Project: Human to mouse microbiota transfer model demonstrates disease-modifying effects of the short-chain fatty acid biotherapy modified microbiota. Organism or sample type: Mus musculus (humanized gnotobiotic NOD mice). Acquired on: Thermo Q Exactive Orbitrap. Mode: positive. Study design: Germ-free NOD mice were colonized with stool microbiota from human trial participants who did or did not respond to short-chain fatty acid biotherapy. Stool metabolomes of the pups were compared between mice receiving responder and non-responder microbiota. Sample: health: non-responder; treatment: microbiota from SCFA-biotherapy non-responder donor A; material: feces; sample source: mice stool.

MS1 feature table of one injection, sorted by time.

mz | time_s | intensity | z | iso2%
305.1829 | 915 | 1.5e6 | - | -
415.1815 | 915 | 1.3e6 | - | -
296.1610 | 915 | 1.2e6 | - | -
362.1923 | 915 | 1.2e6 | - | -
398.2022 | 915 | 1.2e6 | - | -
219.0980 | 916 | 3.5e6 | - | -
130.1592 | 916 | 2.7e6 | - | -
118.0706 | 916 | 2.4e6 | - | -
241.0820 | 916 | 1.3e6 | - | -
379.1873 | 916 | 1.3e6 | - | -
331.1255 | 917 | 4.8e6 | - | -
118.0795 | 917 | 3.0e6 | - | -
86.0601 | 917 | 2.0e6 | - | -
97.9915 | 917 | 1.9e6 | - | -
248.0590 | 917 | 1.4e6 | - | -
118.0952 | 918 | 4.7e6 | - | -
307.1500 | 918 | 3.8e6 | 1 | -
223.0932 | 918 | 1.3e6 | - | -
118.0513 | 918 | 1.2e6 | - | -
326.1717 | 918 | 1.1e6 | - | -
432.1730 | 918 | 1.1e6 | - | -
118.0971 | 919 | 3.7e6 | - | -
118.0747 | 919 | 2.4e6 | - | -
118.1189 | 919 | 1.4e6 | - | -
266.0869 | 920 | 1.8e6 | - | -
247.1443 | 920 | 1.3e6 | - | -
118.0537 | 921 | 1.5e6 | - | -
405.1732 | 921 | 1.4e6 | - | -
248.1133 | 922 | 4.1e6 | - | -
119.0833 | 922 | 1.7e6 | - | -
481.2144 | 922 | 1.1e6 | - | -
301.1389 | 923 | 3.9e6 | - | -
330.1751 | 923 | 1.8e6 | - | -
247.1656 | 923 | 1.8e6 | - | -
344.2550 | 923 | 1.4e6 | - | -
301.1874 | 923 | 1.2e6 | - | -
177.1002 | 924 | 3.8e6 | - | -
86.0602 | 924 | 3.3e6 | - | -
386.2038 | 924 | 2.1e6 | - | -
205.0824 | 924 | 2.0e6 | - | -
381.1791 | 924 | 1.2e6 | - | -
414.1395 | 924 | 1.0e6 | - | -
331.1495 | 925 | 3.0e6 | - | -
232.0456 | 925 | 2.3e6 | - | -
374.1445 | 925 | 2.0e6 | - | -
379.1710 | 925 | 1.4e6 | - | -
403.1353 | 925 | 1.4e6 | - | -
139.0684 | 925 | 1.2e6 | - | -
279.1343 | 925 | 1.2e6 | - | -
235.1373 | 925 | 1.2e6 | - | -
285.1576 | 925 | 1.0e6 | - | -
275.1731 | 926 | 2.1e6 | - | -
176.0825 | 926 | 2.0e6 | - | -
450.1614 | 926 | 1.4e6 | - | -
295.1141 | 926 | 1.1e6 | - | -
176.1194 | 926 | 3.6e6 | - | -
373.1595 | 926 | 3.5e6 | 1 | -
176.1287 | 926 | 2.1e6 | - | -
333.1774 | 926 | 1.7e6 | - | -
176.0735 | 926 | 1.2e6 | - | -
126.0222 | 927 | 3.3e6 | - | -
329.1933 | 927 | 2.3e6 | - | -
145.0499 | 927 | 1.6e6 | - | -
309.1660 | 927 | 1.2e6 | - | -
345.1654 | 928 | 5.2e6 | - | -
148.0972 | 928 | 4.0e6 | - | -
163.0604 | 928 | 2.8e6 | - | -
310.1766 | 928 | 2.5e6 | - | -
122.0813 | 928 | 1.7e6 | - | -
233.1251 | 928 | 1.2e6 | - | -
572.8139 | 928 | 1.2e6 | - | -
127.0393 | 928 | 1.0e6 | - | -
330.1386 | 928 | 1.0e6 | - | -
352.1604 | 929 | 4.0e6 | 1 | -
216.0637 | 929 | 3.9e6 | - | -
262.1039 | 929 | 3.3e6 | - | -
118.0740 | 929 | 3.2e6 | - | -
327.1550 | 929 | 3.0e6 | - | -
118.1030 | 929 | 1.8e6 | - | -
129.0548 | 929 | 1.4e6 | - | -
239.1395 | 929 | 1.3e6 | - | -
423.2355 | 929 | 1.2e6 | - | -
407.2016 | 929 | 1.1e6 | - | -
284.1345 | 929 | 1.1e6 | - | -
245.1865 | 930 | 1.4e6 | - | -
447.2097 | 931 | 2.7e6 | - | -
174.0877 | 931 | 2.0e6 | - | -
263.1242 | 931 | 1.6e6 | - | -
224.0669 | 931 | 1.2e6 | - | -
277.1703 | 931 | 1.2e6 | - | -
383.1806 | 931 | 1.2e6 | - | -
380.1838 | 931 | 1.1e6 | - | -
128.0708 | 932 | 3.0e6 | - | -
234.0978 | 932 | 2.0e6 | - | -
362.1446 | 933 | 1.9e6 | - | -
254.0696 | 933 | 1.6e6 | - | -
346.1697 | 933 | 1.3e6 | - | -
359.1431 | 933 | 1.1e6 | - | -
277.1400 | 934 | 5.0e6 | - | -
321.1294 | 934 | 3.6e6 | - | -
